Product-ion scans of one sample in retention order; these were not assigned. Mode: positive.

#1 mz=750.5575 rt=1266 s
    733.764:9
    732.768:41
    732.053:14
    715.746:10
    692.802:12
    689.627:13
    666.193:10
    665.045:25
    663.511:100
    466.027:13

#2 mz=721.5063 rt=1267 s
    712.598:33
    703.546:34
    702.795:90
    664.429:100
    661.445:87
    614.845:24
    561.240:28
    535.439:22
    519.518:24
    387.187:58

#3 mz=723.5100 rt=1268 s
    706.486:40
    705.372:100
    665.299:7
    664.353:69
    663.477:26
    662.666:9
    638.327:9
    608.480:7
    587.173:6
    309.202:8

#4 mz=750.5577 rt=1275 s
    733.385:25
    732.498:83
    715.567:22
    692.385:21
    690.329:45
    687.291:26
    664.826:34
    663.435:100
    652.539:32
    390.231:24

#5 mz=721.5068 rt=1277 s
    703.619:94
    702.672:41
    694.471:53
    685.643:55
    675.464:28
    663.285:45
    661.427:100
    660.777:55
    629.603:31
    574.457:56

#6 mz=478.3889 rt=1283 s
    461.241:55
    460.217:100
    448.677:9
    437.097:9
    420.231:15
    419.121:28
    418.461:16
    392.978:21
    391.193:16
    297.241:9

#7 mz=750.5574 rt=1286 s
    733.426:60
    732.522:100
    731.462:28
    692.392:36
    690.340:33
    689.335:40
    687.282:48
    665.238:55
    663.439:84
    652.672:31

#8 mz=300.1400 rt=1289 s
    283.237:100
    282.131:73
    279.753:19
    272.032:21
    265.038:17
    254.298:15
    241.075:16
    240.050:15
    212.160:11
    134.002:15

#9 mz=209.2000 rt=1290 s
    190.946:100
    167.005:58
    148.973:96
    139.082:13

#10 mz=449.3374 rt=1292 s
    440.243:16
    432.229:26
    431.298:100
    413.437:15
    407.981:8
    391.359:7
    390.670:7
    389.263:28
    375.255:8
    281.289:7

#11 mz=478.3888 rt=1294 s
    469.156:12
    461.252:50
    460.291:100
    459.285:13
    420.251:17
    419.104:19
    418.280:14
    391.324:13
    349.232:17
    343.132:18

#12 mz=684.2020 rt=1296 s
    429.089:46
    359.029:80
    355.070:71
    341.018:100
    285.010:19
    281.051:19
    239.095:17
    225.043:30
    221.085:49
    149.045:28

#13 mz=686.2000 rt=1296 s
    431.087:56
    361.026:71
    359.029:72
    357.068:66
    355.071:68
    343.016:100
    342.019:59
    341.018:93
    221.085:68
    149.045:60

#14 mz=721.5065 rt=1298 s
    721.502:100
    704.457:34
    703.692:27
    702.818:27
    685.473:18
    663.422:10
    662.491:11
    661.560:29
    636.350:21
    493.129:13

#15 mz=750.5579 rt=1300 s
    733.617:33
    732.623:100
    715.278:46
    691.523:26
    690.619:40
    687.722:23
    666.185:25
    665.362:35
    663.481:60
    652.669:26

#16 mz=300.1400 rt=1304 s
    284.135:33
    283.242:100
    282.276:38
    281.294:45
    254.280:18
    241.013:67
    240.213:32
    237.218:24
    163.116:19
    132.044:23

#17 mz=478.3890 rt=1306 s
    461.329:70
    460.231:100
    438.196:10
    420.356:9
    419.260:28
    418.313:28
    405.183:10
    394.014:10
    392.786:9
    347.135:9

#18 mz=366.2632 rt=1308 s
    349.315:98
    348.182:100
    331.349:60
    321.306:19
    320.380:27
    308.210:12
    306.088:23
    303.179:10
    280.999:11
    240.262:10

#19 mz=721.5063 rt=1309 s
    704.509:40
    703.550:94
    702.670:50
    694.688:54
    685.494:41
    675.532:21
    663.290:46
    661.540:100
    636.185:73
    518.439:22

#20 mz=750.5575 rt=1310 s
    707.498:51
    670.402:25
    669.488:100
    587.539:33
    574.659:31
    551.318:29
    514.233:30
    441.244:31
    164.008:78
    120.967:38

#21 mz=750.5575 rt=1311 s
    733.549:53
    732.522:78
    731.617:34
    707.536:100
    692.140:30
    690.683:39
    689.950:43
    687.371:45
    663.476:56
    609.573:30

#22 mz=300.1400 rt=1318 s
    283.004:100
    265.703:14
    259.062:37
    258.266:29
    257.209:17
    241.098:67
    240.085:65
    209.211:12
    168.160:13
    146.097:26

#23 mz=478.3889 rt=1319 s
    461.201:69
    460.234:100
    443.106:10
    436.935:11
    420.063:16
    419.000:29
    418.081:27
    405.225:9
    391.201:22
    343.145:9

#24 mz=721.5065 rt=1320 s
    704.594:23
    703.507:100
    702.485:15
    694.565:13
    685.634:20
    662.873:13
    661.383:61
    636.017:33
    585.351:23
    465.231:15

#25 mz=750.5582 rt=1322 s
    733.590:38
    732.558:100
    715.500:28
    692.398:23
    690.645:24
    689.941:49
    687.436:49
    665.633:36
    664.717:21
    663.528:39

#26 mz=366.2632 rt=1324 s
    349.336:100
    348.243:84
    331.295:39
    321.333:14
    320.200:34
    307.121:10
    306.179:29
    303.157:11
    282.199:9
    240.211:17

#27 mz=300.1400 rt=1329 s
    283.226:64
    282.314:100
    268.306:12
    254.322:13
    242.252:18
    241.009:42
    240.149:45
    239.118:22
    153.085:27
    149.998:16

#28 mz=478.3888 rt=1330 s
    461.227:61
    460.232:100
    459.443:24
    443.221:11
    436.452:13
    420.013:15
    419.148:31
    418.129:25
    343.088:13
    167.956:11

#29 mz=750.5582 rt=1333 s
    742.315:20
    733.531:30
    732.693:100
    715.747:18
    715.008:20
    692.344:46
    690.206:77
    687.518:36
    665.279:32
    663.384:60

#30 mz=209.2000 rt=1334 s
    190.984:92
    182.208:10
    181.150:4
    166.985:50
    148.935:100
    139.123:12

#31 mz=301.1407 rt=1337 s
    285.236:13
    284.300:34
    258.197:14
    246.013:14
    245.187:18
    243.008:47
    242.014:30
    241.131:100
    240.162:59
    216.987:12

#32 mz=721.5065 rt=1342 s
    704.507:61
    703.765:87
    702.979:89
    694.590:32
    686.552:32
    685.642:30
    663.478:37
    661.444:100
    636.344:37
    465.211:34

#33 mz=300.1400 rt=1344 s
    284.314:12
    283.254:82
    282.346:100
    277.100:15
    259.100:12
    241.020:31
    226.260:13
    212.133:15
    168.983:13
    126.056:20

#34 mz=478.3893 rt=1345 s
    461.320:64
    460.256:100
    442.238:14
    420.344:16
    419.265:27
    418.262:33
    405.220:11
    393.101:21
    391.362:16
    150.951:11

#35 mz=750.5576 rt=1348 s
    733.609:33
    732.474:100
    723.736:24
    715.342:55
    692.424:41
    690.586:46
    689.755:38
    687.400:65
    669.515:30
    663.436:55

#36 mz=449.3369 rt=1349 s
    387.726:99
    201.213:100
    146.973:97

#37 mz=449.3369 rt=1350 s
    440.396:20
    432.343:7
    431.339:100
    430.681:10
    413.313:11
    403.303:9
    391.086:14
    390.030:12
    389.228:19
    151.126:7

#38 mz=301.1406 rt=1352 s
    301.145:100
    285.236:13
    284.179:18
    260.073:15
    244.982:19
    243.096:11
    242.227:31
    241.232:34
    240.275:53
    178.075:19

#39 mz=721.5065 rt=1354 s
    674.062:73
    546.648:96
    442.812:65
    371.163:100
    338.209:64
    325.137:71
    184.072:80
    138.135:66
    135.085:62
    99.000:64

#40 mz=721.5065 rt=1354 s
    704.576:81
    703.655:100
    702.810:38
    694.608:53
    685.602:51
    663.490:37
    661.422:84
    636.263:58
    591.366:28
    585.668:31

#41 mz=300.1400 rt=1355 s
    283.239:72
    282.301:100
    272.174:21
    266.264:14
    259.169:15
    241.113:41
    230.246:8
    155.003:13
    112.986:9
    107.980:5

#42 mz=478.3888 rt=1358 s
    461.377:58
    460.230:100
    420.319:16
    419.341:21
    418.162:25
    393.145:12
    391.298:15
    347.300:11
    343.067:9
    241.304:9

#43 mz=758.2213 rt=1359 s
    429.089:17
    415.037:58
    359.029:53
    355.071:48
    341.018:67
    299.062:71
    281.052:100
    225.044:27
    221.085:48
    149.045:58

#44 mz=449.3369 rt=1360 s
    436.501:82
    411.105:92
    385.137:87
    271.162:98
    218.836:89
    148.014:77
    107.144:81
    106.088:100
    103.995:94

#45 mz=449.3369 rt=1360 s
    441.156:14
    440.168:26
    432.412:22
    431.414:100
    430.730:11
    421.382:8
    413.369:12
    391.074:15
    390.141:10
    389.279:22

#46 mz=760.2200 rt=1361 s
    417.036:50
    359.029:42
    343.016:41
    341.018:52
    301.060:42
    299.062:77
    283.049:47
    281.051:100
    221.085:58
    149.045:94

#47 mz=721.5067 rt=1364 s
    721.517:100
    704.619:21
    703.673:48
    702.736:14
    685.452:12
    663.615:10
    662.734:14
    661.373:29
    637.085:14
    636.204:23

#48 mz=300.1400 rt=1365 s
    283.322:100
    282.331:65
    259.043:12
    257.294:5
    254.202:7
    242.182:15
    241.123:42
    223.135:5
    204.080:7
    125.149:8

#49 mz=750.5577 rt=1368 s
    733.568:42
    732.519:100
    731.604:43
    723.637:33
    715.557:43
    690.437:58
    689.564:20
    687.233:46
    665.057:29
    663.297:40

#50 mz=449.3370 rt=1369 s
    433.340:98
    322.267:100
    319.295:97
    212.110:98
    122.901:98

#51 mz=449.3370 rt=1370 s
    449.337:23
    440.422:12
    433.059:7
    432.225:16
    431.245:100
    413.399:23
    393.059:7
    391.230:19
    389.317:31
    377.342:7

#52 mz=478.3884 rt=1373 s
    461.267:65
    460.315:100
    459.406:18
    420.057:15
    419.137:29
    418.074:24
    393.013:12
    391.470:13
    349.225:13
    297.293:17

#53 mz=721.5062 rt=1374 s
    593.134:80
    332.872:91
    300.150:83
    253.951:73
    252.903:77
    227.853:100
    222.005:77
    201.804:76
    184.073:85
    115.048:74

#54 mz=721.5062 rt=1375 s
    704.554:34
    703.521:100
    702.373:27
    694.514:32
    686.611:25
    685.551:31
    661.392:70
    636.233:41
    595.392:29
    465.326:28

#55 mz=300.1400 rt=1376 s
    283.350:79
    282.086:100
    264.317:31
    258.119:27
    254.247:20
    241.105:39
    240.169:15
    168.069:46
    142.005:15
    111.934:36

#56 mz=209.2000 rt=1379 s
    190.982:86
    190.087:6
    182.212:15
    166.932:42
    148.946:100
    139.027:13

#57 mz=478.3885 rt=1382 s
    461.315:71
    460.286:100
    459.521:13
    436.859:11
    419.130:22
    418.316:23
    415.096:12
    391.246:12
    349.237:13
    167.877:12

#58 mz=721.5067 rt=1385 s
    505.132:90
    460.018:71
    206.950:93
    190.186:86
    184.075:100
    171.178:69
    165.129:88

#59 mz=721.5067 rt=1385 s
    704.517:35
    703.653:100
    702.474:26
    685.403:30
    663.451:31
    661.623:75
    660.918:24
    636.487:24
    633.349:26
    465.258:30

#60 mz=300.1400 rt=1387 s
    283.113:100
    282.247:77
    281.331:16
    256.191:11
    241.095:29
    200.138:17
    177.020:11
    152.088:8
    131.104:15
    96.942:7

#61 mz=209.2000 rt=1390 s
    191.042:88
    189.833:5
    182.142:10
    166.892:53
    148.933:100
    139.031:12
    100.131:4

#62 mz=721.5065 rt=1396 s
    464.186:89
    374.217:87
    334.071:82
    269.779:100
    229.851:81
    192.149:84
    162.953:78
    112.895:88
    95.085:89

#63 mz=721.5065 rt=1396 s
    721.498:100
    704.513:32
    703.515:56
    694.446:12
    686.506:13
    685.458:20
    662.892:12
    661.519:34
    636.397:15
    595.285:13

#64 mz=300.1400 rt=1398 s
    283.129:93
    282.259:100
    258.159:13
    257.041:10
    242.032:22
    240.198:26
    212.261:10
    203.809:17
    176.111:21
    123.094:10

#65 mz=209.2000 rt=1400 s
    190.952:92
    182.140:11
    166.943:49
    148.924:100
    139.030:11

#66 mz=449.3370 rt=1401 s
    420.094:100
    177.813:91
    130.967:98
    96.065:82

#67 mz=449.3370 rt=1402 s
    449.333:10
    440.434:19
    432.370:15
    431.315:100
    413.377:12
    407.270:11
    393.129:22
    391.133:15
    389.166:43
    285.106:10

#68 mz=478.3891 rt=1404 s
    461.253:65
    460.296:100
    459.523:15
    420.095:14
    419.128:23
    418.175:19
    415.304:12
    391.251:18
    357.103:12
    343.123:11

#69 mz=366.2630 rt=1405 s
    349.423:100
    348.237:83
    335.224:20
    331.286:48
    324.253:11
    321.363:12
    320.336:26
    307.061:15
    306.039:32
    303.136:11

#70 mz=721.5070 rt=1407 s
    661.504:87
    482.101:96
    476.520:89
    426.823:87
    419.966:78
    353.665:100
    285.727:80
    254.994:88
    212.226:93
    173.175:83

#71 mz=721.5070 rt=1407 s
    704.761:20
    703.777:100
    702.810:31
    694.501:22
    686.636:29
    685.617:30
    663.445:22
    661.445:46
    636.409:27
    595.354:14

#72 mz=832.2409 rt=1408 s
    415.037:24
    359.029:21
    355.071:100
    341.018:25
    299.062:36
    285.010:23
    281.052:48
    225.043:19
    221.085:49
    149.045:34

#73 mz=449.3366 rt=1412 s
    336.941:82
    293.735:94
    287.153:100
    240.949:86
    159.962:88
    148.998:82
    123.116:82
    121.057:84
    98.092:85
    95.086:91

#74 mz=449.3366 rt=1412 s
    440.303:14
    432.302:24
    431.342:100
    430.435:7
    421.360:6
    407.259:10
    393.304:9
    391.230:19
    390.136:7
    389.129:26

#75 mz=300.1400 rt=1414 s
    283.156:19
    282.202:100
    253.207:19
    245.095:16
    242.099:87
    240.985:37
    215.074:51
    183.172:13
    117.098:20
    109.109:26

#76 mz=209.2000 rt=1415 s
    190.980:93
    182.157:19
    166.993:55
    153.033:4
    148.968:100
    139.048:15

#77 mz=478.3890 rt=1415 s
    478.387:15
    462.747:7
    460.402:6
    460.235:16
    436.754:6
    241.161:10
    167.994:100
    123.116:8
    107.968:8
    95.085:7

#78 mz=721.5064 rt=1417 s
    652.534:84
    624.732:97
    594.146:96
    528.643:83
    483.210:90
    332.780:96
    295.823:93
    278.949:90
    174.067:100
    139.109:84

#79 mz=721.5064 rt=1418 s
    704.549:62
    703.558:99
    702.726:62
    686.693:38
    685.590:35
    662.799:34
    661.515:100
    660.862:22
    636.561:37
    595.323:27

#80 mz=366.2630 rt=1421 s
    349.232:100
    348.227:74
    331.300:37
    330.144:12
    321.311:13
    320.288:31
    308.297:12
    307.044:31
    305.861:22
    284.319:10

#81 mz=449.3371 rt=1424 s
    92.122:100

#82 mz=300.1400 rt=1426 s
    283.336:67
    282.306:100
    254.184:16
    245.102:28
    240.958:29
    240.083:20
    237.126:12
    183.878:13
    144.077:10
    114.140:20

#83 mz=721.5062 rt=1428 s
    693.608:77
    619.757:91
    431.191:83
    404.177:79
    382.092:95
    346.269:85
    263.975:100
    184.075:80
    173.000:96
    122.129:94

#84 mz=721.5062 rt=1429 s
    704.602:52
    703.601:100
    702.632:43
    694.715:23
    685.647:37
    663.486:20
    662.776:19
    661.588:60
    636.470:34
    595.435:20

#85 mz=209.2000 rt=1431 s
    190.928:83
    166.976:53
    148.977:100
    138.967:13

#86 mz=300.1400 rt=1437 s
    283.216:100
    282.230:61
    256.184:15
    241.011:14
    239.989:8
    230.184:7
    226.060:18
    151.926:10
    127.972:6
    110.123:22

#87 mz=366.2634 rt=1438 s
    349.306:97
    348.263:100
    331.357:57
    330.095:15
    321.322:15
    320.333:39
    308.252:17
    307.043:26
    306.020:45
    281.001:19

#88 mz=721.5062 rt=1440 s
    704.656:36
    703.577:100
    702.552:31
    686.629:24
    685.394:34
    679.480:22
    663.390:41
    661.306:81
    636.523:41
    595.331:28

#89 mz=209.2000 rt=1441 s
    192.042:3
    191.015:100
    182.211:14
    166.920:58
    153.092:3
    148.970:98
    138.972:14
    100.090:4

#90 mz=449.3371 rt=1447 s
    440.448:31
    432.336:14
    431.270:100
    413.185:14
    393.116:10
    391.170:36
    390.068:8
    389.178:32
    385.294:6
    363.006:7

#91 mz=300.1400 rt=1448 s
    283.154:100
    282.196:98
    258.042:72
    256.101:31
    254.092:23
    244.117:52
    241.062:68
    199.173:47
    158.912:17
    129.055:18

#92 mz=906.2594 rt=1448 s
    429.089:32
    359.029:64
    355.071:100
    341.018:88
    299.062:40
    285.010:28
    281.052:51
    225.043:35
    221.085:81
    149.045:39

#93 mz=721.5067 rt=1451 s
    704.565:37
    703.620:95
    702.631:54
    686.679:20
    685.591:56
    663.412:35
    661.477:100
    637.071:23
    636.215:60
    595.385:19

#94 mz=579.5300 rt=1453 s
    571.064:5
    561.585:8
    560.570:4
    519.198:5
    301.117:100
    267.155:15
    239.155:15
    137.013:3
    123.007:4

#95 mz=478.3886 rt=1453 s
    460.234:15
    337.774:5
    320.247:7
    287.226:6
    269.875:5
    191.806:7
    167.994:100
    91.105:5

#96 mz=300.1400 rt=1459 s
    284.075:11
    283.299:100
    282.255:65
    254.874:13
    245.189:7
    241.141:7
    239.188:8
    212.124:8
    169.077:8
    127.168:6

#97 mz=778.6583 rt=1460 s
    761.558:15
    760.783:10
    743.525:100
    731.680:5

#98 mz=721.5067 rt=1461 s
    667.478:100
    511.198:43
    440.286:37
    422.211:51
    329.250:45
    264.068:43
    194.009:38
    149.923:37

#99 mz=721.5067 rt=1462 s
    704.467:36
    703.562:100
    702.583:41
    686.381:14
    685.251:45
    663.356:21
    661.364:71
    636.275:37
    595.442:17
    465.234:16

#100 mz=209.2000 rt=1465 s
    191.029:80
    182.209:17
    166.960:53
    148.991:100
    139.025:12
    100.126:5

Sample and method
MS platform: LTQ Velos ETD
Run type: blank
Method: LC-MS/MS lipidomics, positive mode
Title: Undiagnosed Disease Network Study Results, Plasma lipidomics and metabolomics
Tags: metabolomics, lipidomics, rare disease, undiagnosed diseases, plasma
